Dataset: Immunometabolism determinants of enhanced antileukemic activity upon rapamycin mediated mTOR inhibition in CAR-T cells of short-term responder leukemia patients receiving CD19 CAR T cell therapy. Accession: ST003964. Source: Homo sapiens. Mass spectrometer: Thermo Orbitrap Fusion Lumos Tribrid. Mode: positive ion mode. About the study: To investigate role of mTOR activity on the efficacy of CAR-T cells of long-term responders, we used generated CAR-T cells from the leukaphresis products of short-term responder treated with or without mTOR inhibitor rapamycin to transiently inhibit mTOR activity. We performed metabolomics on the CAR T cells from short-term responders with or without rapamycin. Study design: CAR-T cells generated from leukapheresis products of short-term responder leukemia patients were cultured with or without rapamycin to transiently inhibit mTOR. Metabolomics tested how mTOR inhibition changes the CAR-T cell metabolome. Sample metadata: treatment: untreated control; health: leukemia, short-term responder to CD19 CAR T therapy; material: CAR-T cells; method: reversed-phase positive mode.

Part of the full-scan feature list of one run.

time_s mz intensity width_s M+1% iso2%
1003 332.1704 1.1e6 98 - -
1003 467.2251 1.0e6 28 - -
1003 531.2775 1.0e6 39 - -
1003 523.2883 9.5e5 41 - -
1003 752.5583 9.2e5 20 - -
1003 215.1277 9.0e5 8 - -
1003 265.1048 8.8e5 34 - -
1003 527.2461 8.3e5 30 - -
1003 518.2648 8.2e5 6 - -
1003 403.2315 7.9e5 42 - -
1003 487.2515 7.8e5 9 - -
1003 425.1787 7.6e5 14 - -
1003 342.1605 7.5e5 30 - -
1003 509.2724 7.4e5 11 - -
1003 302.1599 7.2e5 17 - -
1003 383.2425 7.1e5 19 - -
1003 315.1800 6.9e5 42 - -
1003 253.1048 6.7e5 15 - -
1003 513.2309 6.5e5 8 - -
1003 451.4148 6.4e5 13 - -
1003 589.3195 6.3e5 5 - -
1003 239.1489 6.3e5 7 - -
1003 250.1438 6.2e5 17 - -
1003 589.2831 5.7e5 12 - -
1003 541.2621 5.6e5 9 - -
1003 627.3353 5.4e5 6 - -
1003 311.1849 1.8e6 83 - -
1003 401.1783 1.8e6 35 - -
1003 371.3155 1.7e6 6 - -
1003 271.1154 1.6e6 26 - -
1003 341.1954 1.5e6 101 - -
1003 575.3037 1.3e6 30 - -
1003 469.2408 1.3e6 42 - -
1003 345.1892 1.2e6 28 - -
1003 299.1478 1.1e6 32 - -
1003 1076.3005 1.1e6 24 - -
1003 323.1850 1.1e6 68 - -
1003 287.1477 9.4e5 31 - -
1003 479.4821 9.3e5 24 - -
1003 400.2022 8.6e5 22 - -
1003 355.2108 8.5e5 61 - -
1003 391.2840 8.3e5 6 - -
1003 475.2147 8.1e5 22 - -
1003 349.1622 8.0e5 25 - -
1003 603.2990 7.6e5 5 - -
1003 349.1993 7.3e5 11 - -
1003 475.1940 7.1e5 9 - -
1003 393.2266 7.1e5 13 - -
1003 382.1919 6.9e5 11 - -
1003 393.3729 6.3e5 6 - -
1003 398.2384 5.9e5 11 - -
1003 127.0753 5.8e5 22 - -
1003 359.2054 5.2e5 5 - -
1003 553.2618 4.8e5 9 - -
1004 297.1313 1.8e6 37 - -
1004 367.2099 1.6e6 44 - -
1004 397.2210 1.1e6 40 - -
1004 421.2202 9.6e5 22 - -
1004 381.2279 9.3e5 98 - -
1004 499.2882 9.0e5 48 - -
1004 527.2828 7.3e5 20 - -
1004 422.2387 6.5e5 17 - -
1004 501.2308 5.9e5 9 - -
1004 344.1763 5.7e5 8 - -
1004 497.2723 1.6e6 38 - -
1004 557.2930 1.5e6 30 - -
1004 541.2983 1.3e6 28 - -
1004 359.1678 1.2e6 34 - -
1004 393.1887 1.1e6 26 - -
1004 631.3302 8.9e5 16 - -
1004 591.2986 8.2e5 25 - -
1004 506.2958 7.2e5 7 - -
1004 455.2632 7.1e5 19 - -
1004 277.1793 6.9e5 6 - -
1004 460.2232 6.5e5 28 - -
1004 463.4146 6.2e5 11 - -
1004 793.5559 6.1e5 15 - -
1004 460.2906 5.3e5 7 - -
1004 248.1701 5.0e5 10 - -
1005 453.2466 1.3e6 18 - -
1005 515.2826 1.2e6 28 - -
1005 934.6395 1.1e6 4 - -
1005 371.2046 1.1e6 29 - -
1005 335.1833 9.7e5 28 - -
1005 569.2930 9.6e5 41 - -
1005 491.4072 9.2e5 15 - -
1005 459.2569 8.8e5 31 - -
1005 321.1310 8.7e5 23 - -
1005 486.4515 7.1e5 11 - -
1005 161.0961 7.0e5 23 - -
1005 109.0648 6.9e5 35 - -
1005 487.2145 6.5e5 9 - -
1005 339.2892 6.4e5 14 - -
1005 276.1805 6.3e5 15 - -
1005 343.2108 6.1e5 11 - -
1005 459.2004 6.0e5 19 - -
1005 395.2419 5.0e5 3 - -
1005 299.0897 4.8e5 3 - -
1005 415.1733 4.8e5 5 - -
1005 383.1676 1.8e6 39 - -
1005 471.2198 1.7e6 22 - -
1005 357.1518 1.6e6 23 - -
1005 285.1313 1.3e6 23 - -
1005 725.5302 7.7e5 23 - -
1005 563.5760 6.6e5 7 - -
1005 427.2680 6.4e5 11 - -
1005 416.2646 5.7e5 14 - -
1005 411.1630 5.5e5 9 - -
1005 581.3304 5.5e5 2 - -
1005 147.1168 5.3e5 24 - -
1005 703.2141 5.2e5 5 - -
1005 477.2104 5.1e5 7 - -
1005 465.2092 4.8e5 5 - -
1006 330.1605 1.8e6 31 - -
1006 529.2617 1.3e6 25 - -
1006 812.6155 1.1e6 40 - -
1006 357.1894 1.1e6 30 - -
1006 750.5430 1.0e6 25 - -
1006 443.2625 9.8e5 26 - -
1006 489.2305 9.7e5 38 - -
1006 519.2772 8.9e5 20 - -
1006 149.6211 7.7e5 5 - -
1006 471.2568 7.6e5 26 - -
1006 403.1726 7.2e5 14 - -
1006 473.3967 7.0e5 11 - -
1006 153.0546 6.3e5 7 - -
1006 419.1679 6.0e5 15 - -
1006 629.3151 4.7e5 6 - -
1007 295.1155 1.6e6 36 - -
1007 804.5507 1.4e6 14 58 -
1007 427.1939 1.3e6 29 - -
1007 379.1727 1.2e6 39 - -
1007 260.1493 1.1e6 93 - -
1007 369.2265 1.1e6 93 - -
1007 365.1570 1.1e6 38 - -
1007 751.5458 9.1e5 12 - -
1007 573.3247 8.8e5 13 - -
1007 473.3179 8.6e5 3 - -
1007 781.5564 8.4e5 27 - -
1007 339.2161 8.3e5 14 - -
1007 379.2102 8.1e5 13 - -
1007 122.1014 7.6e5 8 - -
1007 398.1867 7.5e5 17 - -
1007 205.1223 7.3e5 13 - -
1007 613.3193 7.1e5 27 - -
1007 291.1206 7.1e5 9 - -
1007 585.2885 6.9e5 4 - -
1007 368.1763 6.9e5 10 - -
1007 361.1838 5.9e5 13 - -
1007 355.1363 5.9e5 5 - -
1007 228.2323 5.7e5 9 - -
1007 413.1574 5.2e5 8 - -
1007 433.2043 5.1e5 6 - -
1007 363.1781 5.0e5 12 - -
1007 313.2010 4.6e5 8 - -
1007 511.2512 1.5e6 34 - -
1007 255.1219 1.3e6 84 - -
1007 806.5680 1.3e6 32 66 -
1007 468.4411 1.3e6 13 - -
1007 429.0888 1.1e6 15 - -
1007 685.4355 1.0e6 20 52 -
1007 401.1572 1.0e6 19 - -
1007 787.6037 9.8e5 43 - -
1007 158.9640 8.3e5 14 - -
1007 415.2313 8.3e5 16 - -
1007 296.1555 8.1e5 7 - -
1007 813.6844 6.9e5 24 - -
1007 382.1919 6.7e5 4 - -
1007 407.2421 6.5e5 3 - -
1007 341.1366 6.2e5 11 - -
1007 761.5890 5.9e5 9 - -
1007 451.1936 4.8e5 8 - -
1007 462.2383 4.8e5 6 - -
1008 439.1938 9.3e5 39 - -
1008 257.1383 7.6e5 17 - -
1008 517.4229 7.0e5 5 - -
1008 402.2487 6.6e5 11 - -
1008 495.4407 6.3e5 5 - -
1008 478.3012 5.6e5 5 - -
1008 359.1468 5.1e5 11 - -
1008 309.1312 1.8e6 38 - -
1008 123.9643 8.8e5 10 - -
1008 431.1886 7.4e5 9 - -
1008 314.1665 7.1e5 7 - -
1008 344.2066 5.8e5 8 - -
1008 166.0975 5.5e5 11 - -
1008 299.0620 5.3e5 6 - -
1008 543.3143 5.3e5 7 - -
1009 413.2150 1.6e6 30 - -
1009 555.2773 9.7e5 39 - -
1009 419.1889 9.7e5 23 - -
1009 253.1049 6.8e5 7 - -
1009 361.1257 6.7e5 7 - -
1009 780.5532 1.8e6 32 - -
1009 283.1154 1.1e6 29 - -
1009 760.5840 8.3e5 17 - -
1009 679.4479 8.2e5 23 - -
1009 339.1204 6.9e5 9 - -
1009 297.2428 6.4e5 6 - -
1009 483.2937 6.4e5 7 - -
